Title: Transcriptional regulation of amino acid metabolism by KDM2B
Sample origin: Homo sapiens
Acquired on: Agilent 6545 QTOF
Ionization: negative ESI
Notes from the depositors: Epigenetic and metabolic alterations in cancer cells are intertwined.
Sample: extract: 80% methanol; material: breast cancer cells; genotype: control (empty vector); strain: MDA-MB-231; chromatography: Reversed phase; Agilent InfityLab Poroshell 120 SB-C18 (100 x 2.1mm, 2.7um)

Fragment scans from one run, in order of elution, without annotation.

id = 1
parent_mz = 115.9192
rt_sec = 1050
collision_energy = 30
m/e	RelativeIntensity
73.028	3
91.974	3
99.925	62
115.920	100
$$$$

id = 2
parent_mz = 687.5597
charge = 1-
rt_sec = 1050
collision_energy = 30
m/e	RelativeIntensity
275.150	8
433.263	21
434.267	5
471.370	1
629.485	100
630.489	26
$$$$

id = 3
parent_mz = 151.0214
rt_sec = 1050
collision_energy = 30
m/e	RelativeIntensity
92.928	10
101.056	3
104.019	19
105.016	100
130.016	5
130.991	13
$$$$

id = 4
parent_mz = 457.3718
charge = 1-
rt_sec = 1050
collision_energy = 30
m/e	RelativeIntensity
131.015	1
189.094	1
295.247	8
296.251	1
311.171	5
313.258	19
314.261	2
331.269	21
332.274	3
367.307	8
368.304	1
385.317	55
386.316	8
457.372	100
$$$$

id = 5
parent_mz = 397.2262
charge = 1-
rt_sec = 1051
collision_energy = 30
m/e	RelativeIntensity
96.959	5
179.107	1
188.805	1
221.002	1
233.003	1
234.771	1
266.064	1
290.983	1
292.140	1
316.983	1
336.993	1
356.980	1
376.982	1
397.229	100
$$$$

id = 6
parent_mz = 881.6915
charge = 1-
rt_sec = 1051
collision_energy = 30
m/e	RelativeIntensity
63.047	1
71.900	2
182.165	2
311.170	100
312.172	10
355.164	2
730.727	2
814.451	2
863.233	2
$$$$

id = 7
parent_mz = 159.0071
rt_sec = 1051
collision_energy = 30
m/e	RelativeIntensity
70.998	4
86.992	10
92.994	7
99.925	6
102.987	25
114.988	31
115.920	4
116.928	27
130.016	26
130.983	100
131.984	12
141.927	7
144.999	7
159.007	24
$$$$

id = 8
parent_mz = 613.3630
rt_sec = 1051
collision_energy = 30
m/e	RelativeIntensity
154.946	100
155.946	3
172.957	4
364.981	1
398.328	1
461.190	1
509.283	2
549.344	5
567.357	11
568.358	2
$$$$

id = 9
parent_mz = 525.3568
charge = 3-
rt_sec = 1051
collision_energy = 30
m/e	RelativeIntensity
122.953	69
192.263	66
311.170	92
370.939	78
424.984	100
457.372	91
462.131	77
464.980	75
484.985	80
938.010	70
$$$$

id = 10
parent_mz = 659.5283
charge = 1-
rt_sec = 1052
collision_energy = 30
m/e	RelativeIntensity
72.016	81
89.004	86
121.903	63
136.966	68
169.851	65
189.883	65
219.123	100
227.916	71
245.118	100
$$$$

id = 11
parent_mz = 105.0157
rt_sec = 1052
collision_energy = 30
m/e	RelativeIntensity
50.612	86
58.094	93
61.241	96
87.714	84
89.193	88
94.520	100
98.604	100
100.091	88
$$$$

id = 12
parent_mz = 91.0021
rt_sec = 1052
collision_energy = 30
m/e	RelativeIntensity
65.476	95
72.455	100
85.292	98
$$$$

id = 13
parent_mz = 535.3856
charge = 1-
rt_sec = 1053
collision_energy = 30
m/e	RelativeIntensity
69.974	1
71.028	3
94.979	20
122.974	5
305.902	2
340.929	2
344.855	2
390.981	2
434.988	2
471.370	2
489.381	100
490.380	22
$$$$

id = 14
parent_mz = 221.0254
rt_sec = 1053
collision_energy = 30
m/e	RelativeIntensity
58.993	12
89.004	100
103.919	15
113.001	15
130.016	22
131.012	67
145.029	12
154.992	32
174.025	33
175.019	81
180.993	13
190.017	14
191.015	45
200.995	11
$$$$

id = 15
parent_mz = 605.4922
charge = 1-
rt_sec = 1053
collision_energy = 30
m/e	RelativeIntensity
58.914	100
301.311	99
$$$$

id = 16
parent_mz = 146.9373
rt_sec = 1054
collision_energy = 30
m/e	RelativeIntensity
87.924	43
102.947	100
144.824	33
$$$$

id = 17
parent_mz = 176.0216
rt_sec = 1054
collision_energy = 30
m/e	RelativeIntensity
92.994	28
113.001	28
116.928	4
118.965	11
130.016	11
131.013	10
146.011	4
146.960	100
147.963	5
154.992	5
160.974	9
176.022	16
$$$$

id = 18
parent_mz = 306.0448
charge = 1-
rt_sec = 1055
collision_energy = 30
m/e	RelativeIntensity
71.067	20
130.016	17
131.013	18
174.022	100
175.020	97
234.185	31
244.026	19
244.984	13
262.039	16
263.036	11
266.988	39
286.994	14
288.035	81
289.029	24
$$$$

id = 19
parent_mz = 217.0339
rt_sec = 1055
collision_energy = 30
m/e	RelativeIntensity
86.009	6
87.005	5
99.925	3
133.009	2
143.035	2
144.032	5
152.996	3
171.031	5
172.026	17
176.995	2
197.004	2
199.023	2
200.020	3
217.033	100
$$$$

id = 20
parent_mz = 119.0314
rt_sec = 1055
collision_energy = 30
m/e	RelativeIntensity
52.575	9
56.992	11
69.527	100
70.274	10
76.326	11
76.564	10
111.761	10
$$$$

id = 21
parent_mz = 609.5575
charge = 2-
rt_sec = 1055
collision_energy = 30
m/e	RelativeIntensity
98.345	19
117.004	22
477.684	23
509.000	30
563.558	100
564.560	29
589.018	23
634.882	23
668.315	25
745.023	24
892.158	29
$$$$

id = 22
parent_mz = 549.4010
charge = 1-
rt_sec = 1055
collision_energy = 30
m/e	RelativeIntensity
108.995	14
134.991	8
141.909	6
185.225	6
325.702	6
340.982	7
385.324	6
468.991	6
503.393	100
504.403	17
$$$$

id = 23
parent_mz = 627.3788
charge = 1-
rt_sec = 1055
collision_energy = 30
m/e	RelativeIntensity
61.987	2
154.946	3
168.962	100
169.962	5
186.973	3
255.231	1
282.866	1
523.291	3
549.352	5
550.343	2
563.366	3
581.377	11
582.377	3
620.666	1
$$$$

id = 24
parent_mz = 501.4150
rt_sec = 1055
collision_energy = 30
m/e	RelativeIntensity
50.933	68
52.901	67
90.085	66
150.170	70
317.004	95
337.010	100
$$$$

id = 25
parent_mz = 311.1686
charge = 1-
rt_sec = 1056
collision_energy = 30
m/e	RelativeIntensity
183.010	1
311.170	100
$$$$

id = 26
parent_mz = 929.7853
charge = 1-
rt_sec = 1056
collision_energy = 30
m/e	RelativeIntensity
471.370	2
489.380	21
490.378	3
883.776	100
884.773	44
$$$$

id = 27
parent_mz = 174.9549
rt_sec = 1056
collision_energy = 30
m/e	RelativeIntensity
72.882	1
83.878	1
99.925	4
111.004	3
115.918	4
116.928	6
118.965	6
129.145	1
130.016	2
130.943	2
146.960	100
154.992	6
160.976	12
174.954	14
$$$$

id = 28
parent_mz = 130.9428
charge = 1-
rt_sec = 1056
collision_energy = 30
m/e	RelativeIntensity
54.087	7
56.161	7
69.111	7
72.131	11
73.596	9
77.230	7
95.480	9
103.630	8
115.920	100
$$$$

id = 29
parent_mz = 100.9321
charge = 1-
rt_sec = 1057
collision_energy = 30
m/e	RelativeIntensity
58.106	16
66.196	17
100.933	100
$$$$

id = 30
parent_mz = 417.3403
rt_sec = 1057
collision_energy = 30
m/e	RelativeIntensity
84.012	12
94.978	24
149.026	100
244.290	12
248.997	14
272.997	20
290.988	20
311.170	28
323.169	13
345.244	22
356.974	28
376.989	27
396.989	15
$$$$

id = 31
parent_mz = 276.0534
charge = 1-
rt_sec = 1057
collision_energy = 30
m/e	RelativeIntensity
70.045	6
129.020	5
130.016	74
131.013	100
144.032	33
145.027	37
192.988	23
231.049	5
232.048	29
233.044	16
234.185	43
254.987	7
258.042	7
276.056	9
$$$$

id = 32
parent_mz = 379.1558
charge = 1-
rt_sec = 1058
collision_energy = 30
m/e	RelativeIntensity
56.960	1
100.917	2
120.147	1
311.170	100
312.173	10
318.983	3
338.985	2
358.991	2
$$$$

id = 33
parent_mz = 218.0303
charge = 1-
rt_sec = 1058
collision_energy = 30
m/e	RelativeIntensity
86.009	2
87.005	7
88.007	1
99.925	2
115.920	1
144.032	3
145.027	4
171.031	1
172.026	10
173.023	11
178.991	1
198.999	1
200.020	2
218.032	100
$$$$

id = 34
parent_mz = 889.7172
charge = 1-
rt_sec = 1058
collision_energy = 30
m/e	RelativeIntensity
431.302	100
432.307	15
843.723	2
844.700	2
$$$$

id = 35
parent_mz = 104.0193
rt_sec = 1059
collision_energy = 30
m/e	RelativeIntensity
92.941	100
$$$$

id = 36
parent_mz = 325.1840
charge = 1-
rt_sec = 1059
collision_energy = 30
m/e	RelativeIntensity
244.984	1
264.989	1
304.985	2
325.184	100
$$$$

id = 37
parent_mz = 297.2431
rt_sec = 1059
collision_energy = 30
m/e	RelativeIntensity
59.012	38
71.013	8
112.984	3
216.991	1
225.222	22
226.226	2
228.991	1
236.997	1
237.223	2
253.255	5
256.984	2
276.989	2
279.233	4
297.245	100
$$$$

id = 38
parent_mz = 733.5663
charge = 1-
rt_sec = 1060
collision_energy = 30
m/e	RelativeIntensity
117.920	3
217.922	3
275.149	95
276.152	13
433.263	20
434.266	4
471.371	18
472.371	4
629.485	100
629.590	5
630.490	23
$$$$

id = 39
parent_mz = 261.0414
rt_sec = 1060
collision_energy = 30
m/e	RelativeIntensity
90.932	6
129.020	24
130.016	100
131.013	63
146.923	4
216.036	3
217.034	18
218.031	24
219.027	4
220.984	3
240.989	2
243.031	9
244.027	8
261.040	9
$$$$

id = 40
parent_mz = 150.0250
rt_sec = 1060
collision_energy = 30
m/e	RelativeIntensity
58.993	5
78.998	6
92.927	8
104.020	65
105.016	100
122.950	5
130.016	11
131.013	16
$$$$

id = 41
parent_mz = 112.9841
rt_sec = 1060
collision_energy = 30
m/e	RelativeIntensity
51.782	3
68.994	100
71.201	8
112.984	6
$$$$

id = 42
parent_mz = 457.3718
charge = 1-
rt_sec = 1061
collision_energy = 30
m/e	RelativeIntensity
131.015	1
135.048	1
189.094	1
295.247	8
311.171	3
313.258	17
314.260	2
331.270	20
332.268	2
367.306	9
368.304	1
385.317	54
386.316	8
457.372	100
$$$$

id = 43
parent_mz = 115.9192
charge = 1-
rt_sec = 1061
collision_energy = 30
m/e	RelativeIntensity
73.028	3
84.908	2
99.925	46
100.925	2
115.920	100
$$$$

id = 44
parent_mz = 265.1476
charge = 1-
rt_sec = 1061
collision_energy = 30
m/e	RelativeIntensity
68.994	1
96.959	18
103.000	1
112.984	2
131.013	1
133.017	1
175.020	2
178.993	1
204.991	1
216.991	1
219.027	1
244.984	1
247.022	1
265.149	100
$$$$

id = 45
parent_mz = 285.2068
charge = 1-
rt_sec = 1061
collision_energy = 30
m/e	RelativeIntensity
59.012	10
75.007	100
76.011	2
78.958	3
137.001	2
178.993	2
180.993	3
216.988	6
227.201	31
228.204	3
234.907	2
244.984	11
264.988	14
285.209	8
$$$$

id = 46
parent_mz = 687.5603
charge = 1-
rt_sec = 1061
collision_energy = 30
m/e	RelativeIntensity
275.149	7
433.263	20
434.264	3
471.370	1
629.485	100
630.490	25
$$$$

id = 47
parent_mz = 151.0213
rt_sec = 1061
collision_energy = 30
m/e	RelativeIntensity
50.942	3
92.927	11
94.926	5
104.020	16
105.016	100
130.017	5
131.013	14
$$$$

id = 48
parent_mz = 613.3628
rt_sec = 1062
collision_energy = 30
m/e	RelativeIntensity
112.984	1
154.946	100
155.946	5
172.956	4
509.283	2
549.352	6
550.355	2
567.354	13
568.358	3
$$$$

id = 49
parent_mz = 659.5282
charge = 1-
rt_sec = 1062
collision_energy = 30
m/e	RelativeIntensity
62.978	56
89.004	59
160.949	57
195.951	54
219.123	100
547.245	56
$$$$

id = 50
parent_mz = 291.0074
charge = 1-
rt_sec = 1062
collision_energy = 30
m/e	RelativeIntensity
72.018	16
115.918	9
130.016	16
131.013	29
145.027	36
166.992	17
186.998	100
204.989	11
207.004	49
230.986	15
240.989	9
246.772	9
250.995	12
270.980	22
$$$$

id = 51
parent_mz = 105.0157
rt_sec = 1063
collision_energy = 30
m/e	RelativeIntensity
55.195	22
57.210	23
60.719	24
62.892	24
70.435	100
80.505	24
85.382	27
93.688	25
$$$$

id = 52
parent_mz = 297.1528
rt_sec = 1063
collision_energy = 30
m/e	RelativeIntensity
59.012	7
68.994	2
71.012	2
112.984	3
193.008	1
213.014	1
225.222	4
228.987	1
248.997	1
253.254	3
256.984	4
276.989	3
279.233	1
297.152	100
$$$$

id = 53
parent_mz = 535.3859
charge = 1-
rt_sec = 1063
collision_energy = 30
m/e	RelativeIntensity
94.979	21
122.974	6
256.898	2
489.380	100
490.377	17
$$$$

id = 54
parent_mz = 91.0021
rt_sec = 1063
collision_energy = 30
m/e	RelativeIntensity
58.403	100
$$$$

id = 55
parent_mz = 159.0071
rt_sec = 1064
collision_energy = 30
m/e	RelativeIntensity
75.003	4
86.992	8
91.020	4
92.994	5
97.065	5
102.987	24
114.988	33
116.928	35
130.016	30
130.983	100
131.984	9
141.927	12
144.999	4
159.007	25
$$$$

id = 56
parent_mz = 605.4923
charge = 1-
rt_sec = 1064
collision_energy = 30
m/e	RelativeIntensity
100.018	77
112.984	80
154.820	94
179.882	90
283.128	91
403.129	100
511.174	97
$$$$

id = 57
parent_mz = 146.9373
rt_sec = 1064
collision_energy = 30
m/e	RelativeIntensity
71.030	72
90.932	43
102.947	100
$$$$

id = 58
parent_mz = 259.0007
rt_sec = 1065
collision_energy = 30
m/e	RelativeIntensity
102.948	30
128.022	10
129.019	44
130.016	34
146.938	100
154.992	24
174.998	47
192.988	10
195.005	8
216.036	12
217.033	9
230.986	5
238.993	10
242.032	6
$$$$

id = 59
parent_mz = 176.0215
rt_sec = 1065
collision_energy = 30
m/e	RelativeIntensity
62.987	4
92.994	30
113.001	35
116.928	8
118.965	8
130.016	8
131.013	12
137.001	3
145.029	5
146.960	100
147.963	5
154.992	6
160.976	11
176.021	11
$$$$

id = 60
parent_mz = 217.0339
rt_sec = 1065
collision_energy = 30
m/e	RelativeIntensity
71.064	2
86.009	5
87.006	6
99.924	2
133.009	2
143.035	2
144.032	6
152.996	3
171.031	6
172.026	18
197.004	4
199.023	2
200.020	2
217.033	100
$$$$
